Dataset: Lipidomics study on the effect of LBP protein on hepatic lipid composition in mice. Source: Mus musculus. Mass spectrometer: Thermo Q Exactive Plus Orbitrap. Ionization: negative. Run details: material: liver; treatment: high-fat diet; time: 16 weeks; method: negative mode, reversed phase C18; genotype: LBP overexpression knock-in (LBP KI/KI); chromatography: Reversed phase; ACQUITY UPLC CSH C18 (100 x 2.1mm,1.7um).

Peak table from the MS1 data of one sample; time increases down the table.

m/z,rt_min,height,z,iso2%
531.2694,1.46,1.1e5,1,-
370.9285,1.46,1.0e5,-,-
595.2860,1.46,7.3e4,-,-
486.3490,1.46,5.7e4,-,-
582.2206,1.46,4.9e4,-,-
344.0301,1.46,4.6e4,-,-
484.8673,1.46,4.4e4,-,-
410.8630,1.49,1.4e5,-,-
238.9169,1.49,8.5e4,-,-
286.8628,1.49,5.2e4,-,-
203.0124,1.49,5.1e4,-,-
225.1476,1.49,4.8e4,-,-
223.0060,1.49,4.3e4,-,-
303.1427,1.49,4.3e4,-,-
299.1845,1.49,4.0e4,-,-
546.8383,1.49,3.8e4,-,-
802.5564,1.51,2.5e5,-,-
221.0105,1.51,2.3e5,-,-
804.5710,1.51,1.9e5,-,-
562.3119,1.51,1.8e5,1,-
826.5565,1.51,1.7e5,-,-
386.2347,1.51,1.5e5,1,-
410.2343,1.51,1.4e5,1,-
536.2967,1.51,5.4e4,-,-
223.0957,1.51,5.0e4,-,-
696.2880,1.53,1.5e5,1,-
764.2752,1.53,8.1e4,-,-
271.1896,1.53,6.1e4,-,-
528.8934,1.53,6.0e4,-,-
339.2518,1.53,5.6e4,-,-
251.9869,1.53,4.5e4,-,-
680.3139,1.55,2.0e5,1,-
656.3528,1.55,1.2e5,-,-
552.3065,1.55,6.3e4,-,-
602.2991,1.55,5.2e4,-,-
566.2475,1.55,4.9e4,-,-
215.0238,1.55,4.2e4,-,-
438.9152,1.58,1.1e5,-,-
241.1790,1.58,6.1e4,-,-
414.9549,1.58,5.8e4,-,-
